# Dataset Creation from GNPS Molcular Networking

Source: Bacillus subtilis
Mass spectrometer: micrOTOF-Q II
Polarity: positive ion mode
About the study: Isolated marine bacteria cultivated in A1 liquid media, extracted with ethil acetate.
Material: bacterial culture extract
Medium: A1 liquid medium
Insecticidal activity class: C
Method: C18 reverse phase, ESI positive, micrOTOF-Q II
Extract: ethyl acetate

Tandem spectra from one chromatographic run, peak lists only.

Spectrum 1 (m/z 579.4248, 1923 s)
89.0573,11 111.1152,7
117.0888,21 131.0662,7
133.0855,100 134.0905,6
177.1107,9 265.1651,19
269.2851,7 283.1735,8
309.1916,18 313.3095,36
314.3147,7 353.2162,21
357.3363,26 358.3423,7
397.2435,13 441.2690,8
450.2711,14 459.2831,6
503.3112,6 547.3314,12

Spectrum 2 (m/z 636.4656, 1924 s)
109.0971,28 111.1191,21
115.0754,23 117.0894,100
133.0853,92 265.1641,31
283.2620,20 291.2160,36
309.1975,18 311.2950,31
339.3248,43 340.3276,18
349.2581,29 353.2179,30
371.2260,18 383.3515,42
397.2420,22 407.2981,33
465.3442,20 494.2959,20
502.8146,16 627.9457,29

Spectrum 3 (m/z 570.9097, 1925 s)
107.0803,40 114.0917,22
121.0951,24 130.1542,31
271.2617,62 301.2811,55
302.2618,21 309.2084,39
315.2781,28 333.2256,22
360.3166,20 371.2312,100
372.2251,24 418.3553,30
425.3389,38 428.2652,21
518.3576,20 551.4402,28
552.4792,37 553.4303,29
568.4664,71 568.6010,30

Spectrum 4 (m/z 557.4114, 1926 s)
97.0961,6 111.1149,11
117.0895,18 133.0851,100
134.0873,9 177.1128,10
265.1640,9 269.2818,10
283.1732,13 309.1921,26
313.3097,38 327.2021,8
353.2179,21 357.3363,24
358.3358,7 371.2290,7
397.2472,9 419.3716,6
428.2585,12 441.2693,12
503.3052,11 547.3347,17

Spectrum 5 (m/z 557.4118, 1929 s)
89.0542,14 97.0975,10
117.0900,30 133.0858,100
177.1179,10 265.1624,18
283.1718,15 309.1898,31
313.3086,48 314.3125,11
327.2029,10 353.2184,29
357.3340,38 358.3417,12
371.2283,10 397.2415,19
428.2660,16 428.7573,10
441.2705,12 459.2785,13
503.3079,13 547.3314,20

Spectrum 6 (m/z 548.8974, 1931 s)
107.0821,26 117.0891,21
121.0634,23 125.0971,23
296.3214,99 297.2679,40
298.3402,100 299.3564,40
309.2664,24 313.3033,40
325.2368,22 357.3176,26
360.3248,23 365.2912,22
384.3344,21 415.2170,21
433.2238,23 490.3795,26
529.3547,32 546.1451,27
546.4309,22 547.3723,66

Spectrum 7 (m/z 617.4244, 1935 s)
95.0811,19 97.0955,20
109.1019,23 111.1137,49
117.0884,39 133.0847,100
265.1646,30 309.1885,44
339.3247,88 340.3286,40
349.1885,23 353.2185,44
355.2736,24 383.3510,52
393.2123,25 397.2354,39
415.2477,39 441.2713,25
472.2902,30 472.7874,24

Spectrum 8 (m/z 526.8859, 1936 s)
95.0791,14 110.0660,10
117.1030,9 131.1000,13
133.0842,18 134.0960,9
149.1087,9 257.2376,19
271.2574,8 277.1372,8
283.1815,12 305.2391,10
315.2862,100 316.2859,25
327.2021,65 328.2060,9
503.3077,9 507.4163,20
508.4282,13 509.4122,16
524.4726,16 524.6041,44

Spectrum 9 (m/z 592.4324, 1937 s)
89.0547,12 95.0817,24
97.0980,20 109.0992,20
111.1169,37 117.0893,24
133.0855,100 265.1677,19
277.2905,13 283.1722,17
295.2964,17 309.1894,36
327.1998,12 339.3250,52
353.2178,33 383.3494,35
397.2408,29 441.2699,24
450.2666,21 450.7645,12
459.2832,17 547.3336,17

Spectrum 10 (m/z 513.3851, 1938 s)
97.1005,14 111.1109,17
133.0863,100 265.1659,14
283.1736,20 309.1876,21
313.3094,42 327.1982,30
353.2093,25 357.3340,31
358.3411,9 371.2267,15
384.2500,10 397.2470,22
415.2533,13 441.2708,14
442.2781,9 459.2957,14
471.1049,17 473.1068,12
503.3029,44 504.3142,9

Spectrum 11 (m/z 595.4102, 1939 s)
95.0815,36 97.0966,29
109.0984,21 111.1148,53
117.0860,29 133.0847,100
265.1625,19 295.2923,12
309.1923,26 327.2016,21
339.3250,47 353.2166,35
383.3516,26 384.3561,17
397.2466,19 450.2715,12
450.7828,23 459.2972,18
485.3007,12 547.3333,19
591.3624,27 592.3538,17

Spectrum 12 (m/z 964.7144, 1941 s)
111.1131,4 115.0821,2
117.0948,3 133.0852,16
134.0905,3 269.7086,2
286.2002,2 354.2380,2
357.3396,4 397.2469,2
441.2679,3 442.2751,2
531.2041,2 622.4500,2
741.1376,2 947.6741,4
948.6838,20 949.6719,12
949.8439,2 950.7153,2
960.4598,2 964.7100,100

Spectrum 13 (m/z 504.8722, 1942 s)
95.0796,65 110.0599,57
133.0867,58 188.1867,49
264.0623,69 273.1830,91
305.2463,52 309.2608,68
315.1858,52 338.3007,62
350.2903,88 358.9795,52
369.2126,58 369.3136,60
377.3009,54 415.2808,63
436.2616,54 449.3714,60
475.3133,58 484.4706,57
489.4547,51 502.3722,100

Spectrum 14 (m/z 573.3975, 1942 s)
95.0817,41 97.0967,20
109.1010,21 111.1115,37
117.0841,23 133.0865,100
265.1678,19 277.2766,16
283.1794,23 309.1900,28
327.2014,19 339.3227,32
340.3261,18 353.2155,21
371.2281,19 383.3498,20
393.2321,22 397.2493,19
425.3188,16 441.2711,19
503.3101,16 547.3356,18

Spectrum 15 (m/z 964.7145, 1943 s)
111.1160,2 113.0639,2
115.0837,1 117.0911,4
131.0682,1 133.0880,20
134.0885,3 135.1086,1
309.1925,1 313.3171,2
314.3065,3 357.3281,2
359.3411,1 397.2366,1
470.2737,2 574.3304,1
860.6243,1 947.6685,6
948.6878,15 949.6813,8
950.6854,2 964.7100,100

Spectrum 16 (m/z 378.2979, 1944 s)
108.0434,100 122.0508,8
126.0526,27 378.2961,31

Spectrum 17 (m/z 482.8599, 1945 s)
102.0007,28 103.0805,25
113.0503,25 114.0520,22
117.0840,37 272.2641,29
283.1686,100 284.1684,46
297.3151,25 299.0836,23
312.0962,25 314.1911,28
314.3358,52 327.1794,32
329.3083,26 335.3257,25
337.2471,26 377.2761,30
385.3418,27 389.3414,25
480.3332,29 480.4498,41

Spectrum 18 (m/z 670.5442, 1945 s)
101.0571,44 103.0415,39
117.0901,46 283.2578,31
284.2676,16 287.2568,73
288.2565,32 301.2747,39
302.2838,30 311.1992,21
311.2924,32 313.3253,26
345.3000,19 361.2939,20
363.3117,55 403.3409,63
459.2897,28 461.3861,27
560.3376,22 653.5175,100
654.5371,34 668.5272,42

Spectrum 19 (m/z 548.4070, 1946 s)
95.0827,47 97.0988,42
109.1006,36 111.1190,42
117.0921,36 125.1275,17
131.0677,14 133.0860,100
265.1659,31 277.2946,16
283.1747,22 309.1958,44
327.2081,20 339.3231,43
353.2165,38 383.3470,27
397.2512,27 406.2447,39
415.2567,16 441.2711,16
459.2758,16 503.3018,38

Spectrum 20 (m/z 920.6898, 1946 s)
115.0748,12 127.1407,14
133.0822,51 134.0972,11
139.1408,13 230.0719,13
343.0747,12 357.3307,11
444.8338,13 488.2576,11
556.3383,11 578.4597,12
682.7290,11 762.8276,12
800.6868,12 869.7551,12
904.6779,41 905.6629,100
905.8602,17 906.6887,26
907.6624,16 916.7688,24

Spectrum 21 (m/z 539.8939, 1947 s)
103.0412,4 284.3324,5
521.4080,6 536.6048,18
537.6132,100

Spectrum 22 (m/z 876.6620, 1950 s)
89.0522,7 98.0980,6
103.0679,7 117.0900,32
312.1994,7 313.3120,14
314.2984,9 354.2558,7
366.3179,6 398.2671,10
441.2616,8 443.2823,7
471.1086,100 472.0990,10
473.1227,9 530.3110,8
761.5797,7 860.6407,56
861.6375,55 862.6349,21
862.8531,10 873.6853,7

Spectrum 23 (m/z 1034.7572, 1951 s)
95.0818,3 96.0829,1
97.0978,2 109.1026,4
111.1181,3 117.0878,5
125.1363,1 133.0852,10
278.2974,1 306.1921,1
337.2998,2 339.3159,1
450.1885,1 496.4927,1
573.3577,1 597.2494,1
884.4927,1 983.5492,1
1017.7155,4 1018.7196,4
1028.5681,1 1034.7550,100

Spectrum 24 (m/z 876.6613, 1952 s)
91.0750,9 97.0929,9
117.0864,15 133.0807,26
309.1938,9 313.3003,22
357.3261,35 359.3327,12
397.2453,12 441.2719,10
442.2963,11 462.5041,9
471.1056,72 472.1114,20
473.0761,20 486.2896,12
551.4283,11 637.3911,13
860.6429,100 861.6438,99
862.6490,55 876.6652,52

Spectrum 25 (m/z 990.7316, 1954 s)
97.1049,2 109.0984,6
111.1238,3 115.0724,2
117.0831,4 123.1129,2
131.0973,1 133.0895,3
277.1528,2 277.2876,2
295.3114,1 383.3407,2
383.4239,2 385.3540,1
511.1838,1 585.4967,2
880.0748,2 946.6378,2
973.7288,4 974.7082,5
975.7005,4 990.7260,100

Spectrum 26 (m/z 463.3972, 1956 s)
95.0795,25 102.1265,27
109.0614,30 126.0680,17
130.0898,22 131.0973,22
134.1082,27 136.1169,14
297.2686,24 313.2761,17
315.2818,100 328.2030,25
350.3547,21 363.3431,24
392.3170,27 422.2909,14
426.3349,16 428.3526,25
448.4218,17 460.4098,14
461.3114,64 461.4047,25

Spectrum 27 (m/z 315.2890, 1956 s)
111.0176,59 123.9193,10
149.0585,93 169.0901,26
279.3284,50 285.0810,100
287.1310,36 297.1296,83
311.7173,22

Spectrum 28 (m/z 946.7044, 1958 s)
87.0379,16 96.0838,14
97.0922,18 109.1038,32
110.1020,16 111.1145,27
117.1035,12 132.0782,11
340.3298,22 384.3567,14
429.3831,13 543.3236,16
648.5152,12 663.4224,12
679.4138,15 706.5208,13
874.4156,14 880.6391,14
930.6758,100 931.6895,66
932.6854,21 946.7166,52

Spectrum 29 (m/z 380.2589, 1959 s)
97.0065,2 98.0002,2
99.0251,4 126.0366,24
127.0345,1 378.2898,1
380.2610,100

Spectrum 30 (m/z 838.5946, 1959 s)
115.0893,8 179.1243,4
291.2353,7 346.1911,8
405.0234,4 409.3050,11
452.3814,4 454.9074,7
478.3565,9 484.5800,5
493.2625,7 496.3441,7
519.3034,6 551.4846,4
680.4131,8 711.5677,7
771.5829,5 798.5661,5
804.5079,6 823.8909,4
834.3597,4 838.6061,100

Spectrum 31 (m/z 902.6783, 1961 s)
95.0807,18 109.0990,21
295.2796,12 297.2221,12
351.2567,14 373.2224,12
384.3534,22 427.4466,12
441.2596,14 494.3231,15
572.3690,15 592.3553,10
637.3948,11 651.4029,13
699.3947,14 703.4162,16
802.3558,16 819.6096,10
840.5055,13 886.6609,51
887.6420,100 900.3607,11

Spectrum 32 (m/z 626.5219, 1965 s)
271.2675,12 283.2667,8
291.2156,9 301.2688,100
302.2755,28 311.2947,32
312.2949,12 319.2693,10
329.3044,6 359.3113,31
360.3218,8 377.3171,16
404.1356,8 415.2461,17
417.3585,8 435.3611,6
437.3102,6 576.1204,6
609.4887,24 610.4877,10
624.4882,10 626.5177,60

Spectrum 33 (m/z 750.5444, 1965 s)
730.5804,2 731.5609,1
746.5955,3 747.5934,10
748.5184,15 750.5378,100

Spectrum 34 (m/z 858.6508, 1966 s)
95.0791,12 97.0979,11
109.0987,15 111.1185,8
112.1155,5 133.0858,15
134.0837,4 309.1908,5
339.3199,4 340.3272,5
354.2155,5 383.3519,11
384.3529,10 397.2385,7
591.3658,4 841.6168,8
842.6252,99 843.6282,36
844.6067,9 858.6440,100

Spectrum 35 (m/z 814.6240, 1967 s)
95.0817,2 117.0831,2
133.0817,4 309.1960,3
318.1663,1 327.1967,2
339.3274,3 340.3326,2
353.2094,3 383.3478,2
384.3562,3 547.3282,3
621.4706,2 648.5197,1
725.4614,2 753.4486,1
797.6057,11 797.8242,2
798.5960,23 799.6082,9
811.2767,1 814.6217,100

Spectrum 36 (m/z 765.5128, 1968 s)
107.0771,1 117.0816,1
293.2493,1 299.2075,1
348.3319,1 392.3052,2
468.9724,1 489.2918,2
519.3687,1 522.3790,2
568.7681,1 617.3627,1
647.6180,2 662.0556,1
669.4415,5 670.4324,2
686.5318,1 688.7147,2
710.5037,1 762.5691,2
763.5314,3 765.5124,100

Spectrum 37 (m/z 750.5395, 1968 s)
284.1984,2 295.7085,2
463.4124,1 558.6599,1
653.3771,2 677.7914,1
713.4686,7 714.4656,2
730.5438,2 746.5826,1
746.9691,1 747.4185,2
747.5845,11 748.5083,28
750.5338,100

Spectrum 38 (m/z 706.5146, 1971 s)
669.4411,3 670.4327,2
686.5284,5 703.5595,6
704.4977,15 706.5139,100

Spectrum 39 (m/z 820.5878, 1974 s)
282.2826,3 297.0715,8
350.2083,6 357.0803,6
395.3697,7 412.2543,6
438.2698,5 441.2600,5
457.3629,4 525.0256,4
530.1169,4 566.8391,5
570.4227,6 582.5348,4
635.3432,4 685.4724,5
730.5775,4 738.8115,5
753.4572,4 785.3292,4
815.8193,5 820.5811,100

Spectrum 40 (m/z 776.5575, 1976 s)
196.7862,1 253.1521,1
315.1199,1 328.6744,1
340.3341,1 348.1386,1
364.2075,2 435.2368,1
453.0593,1 479.3103,1
509.1238,1 517.2310,1
560.1891,1 592.3820,1
666.5638,1 671.1495,1
677.4388,1 756.0769,1
759.5287,2 760.5783,1
771.3937,1 776.5549,100

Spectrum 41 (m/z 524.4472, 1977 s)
111.1175,7 117.0861,7
283.1794,4 298.3370,5
301.2733,90 302.2745,22
319.2911,5 359.3083,21
360.3066,7 417.3694,5
507.4261,7 522.5894,27
524.4496,100

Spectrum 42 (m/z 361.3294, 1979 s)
97.0557,94 103.0499,100
110.0615,94 318.1163,83
334.7935,45 342.3725,17
342.7587,25 359.2393,45

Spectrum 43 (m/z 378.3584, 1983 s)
97.0927,44 101.0514,7
103.0721,100 105.8492,8
111.1044,12 135.0707,16
150.9835,27 169.2087,25
206.8421,25 264.1487,12
272.2335,31 329.3213,37
331.6728,7 360.2299,15
360.6614,5 361.3373,41
362.1146,23 374.0952,5
374.3215,10 376.1823,23
376.2911,27

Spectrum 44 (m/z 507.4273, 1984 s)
91.0512,85 95.0782,98
125.9131,33 203.0669,33
256.2960,70 283.1517,91
283.2635,61 318.1476,83
328.2929,94 365.3738,91
381.9849,35 402.9607,41
422.8097,94 423.4528,37
424.3699,76 463.4173,52
464.4193,83 491.3149,37
492.1028,24 502.9284,20
505.3433,100

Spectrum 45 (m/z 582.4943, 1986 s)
117.0912,8 174.1343,10
257.2595,9 264.7565,11
285.2698,31 302.1951,9
315.2901,100 316.2938,18
329.3016,16 371.2433,18
372.2109,9 373.1674,9
373.3291,12 391.3432,14
420.1990,9 431.3682,10
507.4212,15 565.4585,48
566.4846,13 567.4612,10
577.0746,8 580.3640,9

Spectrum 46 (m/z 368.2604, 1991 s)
99.0214,7 126.0360,30
127.0411,2 368.2610,100

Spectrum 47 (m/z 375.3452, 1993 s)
66.0762,34 108.0622,72
121.0751,77 320.2051,43
361.0336,55 373.2361,100
373.4486,32

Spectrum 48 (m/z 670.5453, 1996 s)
117.0923,2 257.2587,1
273.6943,1 299.2986,1
301.2699,12 302.2802,3
313.1913,1 345.2962,1
389.2528,2 407.3268,2
429.2746,1 447.3702,2
459.2873,1 460.2832,1
465.3813,1 487.3045,1
498.7589,1 505.4059,1
545.3572,1 563.3841,1
654.4832,2 670.5450,100

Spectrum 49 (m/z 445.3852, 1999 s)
105.0663,51 108.0867,50
118.0644,40 121.0835,56
162.0976,22 261.7847,10
277.2171,49 288.1913,32
341.1525,37 362.1183,27
398.8185,29 411.3707,32
428.9809,17 429.3538,40
443.3436,100

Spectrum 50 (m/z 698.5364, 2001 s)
202.1606,9 285.2409,7
299.0522,6 308.2693,6
309.2662,8 311.2989,100
312.3031,24 313.3072,8
323.2014,6 327.1898,5
335.2025,5 363.3007,5
371.0946,8 443.3636,7
531.4183,6 555.4169,5
681.5178,20 682.5134,9
683.5179,19 684.5261,7
696.5053,10 698.5367,53

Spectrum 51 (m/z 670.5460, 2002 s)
117.0941,2 118.0891,1
133.0902,1 257.2527,1
279.1783,2 281.1945,1
300.2815,1 301.2751,16
302.2750,4 345.2979,1
407.3357,3 428.3467,1
447.3610,3 503.3102,1
505.4001,1 506.4218,1
563.3765,1 653.5289,1
654.5160,1 670.5430,100

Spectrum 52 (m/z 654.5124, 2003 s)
309.2799,5 311.2913,100
312.3013,14 313.3101,9
443.3682,4 637.4799,18
639.4995,7 654.5134,22

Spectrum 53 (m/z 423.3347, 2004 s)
102.1418,3 107.0944,3
162.8876,1 249.7402,2
266.0952,1 323.1597,2
336.2681,3 365.1786,3
404.9730,3 405.2895,2
408.0197,1 421.0339,1
421.2178,1 423.3382,100

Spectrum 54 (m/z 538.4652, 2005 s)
97.1059,14 105.8603,11
133.0877,21 141.1556,16
271.3101,12 285.2738,15
294.2320,11 298.3620,12
315.2893,12 320.2726,15
327.2083,15 329.3184,100
330.3252,20 348.2308,15
417.8712,12 446.3925,13
478.1292,11 479.3488,14
521.4374,58 522.4420,28
536.4055,14 536.6058,85

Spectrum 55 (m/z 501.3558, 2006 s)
111.0766,2 262.3072,2
268.9178,1 272.9916,3
289.1272,2 292.2320,2
295.2422,2 309.2610,2
335.2566,1 357.2143,2
375.2613,2 399.1976,2
421.3352,2 439.1204,1
466.2214,2 466.4581,2
485.4501,2 487.4063,3
498.8435,2 499.3914,27
499.5744,3 501.3575,100

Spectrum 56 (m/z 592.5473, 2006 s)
97.0928,7 111.1103,12
112.1253,6 130.1579,78
271.1631,7 283.1881,8
309.3018,10 311.2969,8
325.3038,8 327.2000,40
339.3337,15 370.1884,6
383.3565,6 425.1887,7
488.6596,8 534.4315,9
573.3732,11 577.4586,100
578.4766,23 578.6699,6
589.5829,8 590.4432,20

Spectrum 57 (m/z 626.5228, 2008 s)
258.2469,1 279.1747,1
283.2831,3 288.1616,1
299.2897,4 301.2657,12
302.0691,2 316.2980,2
323.1889,2 343.3181,3
345.3018,3 359.3043,1
363.3154,4 379.3530,2
403.3396,4 423.2401,2
533.4478,2 551.4055,2
567.4302,1 609.4849,4
610.4957,4 626.5188,100

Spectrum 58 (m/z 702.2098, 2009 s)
101.0587,19 278.2137,12
282.0560,13 283.2509,15
297.0788,17 299.0520,25
300.0512,18 311.2952,12
355.0733,59 356.1353,12
357.0676,16 371.0974,60
372.0922,33 429.0818,53
430.0951,27 431.0771,12
445.1224,47 446.1247,16
447.1105,17 683.5168,33
699.5317,30 700.5513,100

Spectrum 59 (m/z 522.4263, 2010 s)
311.2959,100 312.2942,26
313.3004,6

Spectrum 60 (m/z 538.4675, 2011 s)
95.0795,5 117.0841,7
269.2039,5 271.2624,20
285.2766,10 287.2535,6
329.3017,100 330.3241,7
331.2988,7 343.3219,5
347.3128,5 364.1606,6
387.3468,13 437.3879,6
445.3722,6 452.4571,5
464.4280,8 521.4448,36
522.4329,5 523.4119,6
536.6128,31 538.4658,11

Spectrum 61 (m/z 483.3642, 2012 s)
91.0597,1 95.0889,1
132.1115,1 240.8071,1
283.1740,5 285.3263,1
286.2960,1 313.2884,1
315.2949,1 316.2802,3
317.2892,1 332.0889,1
354.3340,1 364.3101,1
433.1292,1 459.1775,1
464.4094,3 478.5800,1
480.4365,2 481.3407,6
481.7528,2 483.3631,100

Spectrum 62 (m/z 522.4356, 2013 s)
311.2947,100 312.2888,17

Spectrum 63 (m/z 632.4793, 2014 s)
257.2455,1 363.1074,1
611.8510,1 618.4337,1
628.7847,1 629.4865,3
630.6276,1 630.9591,1
632.4744,100
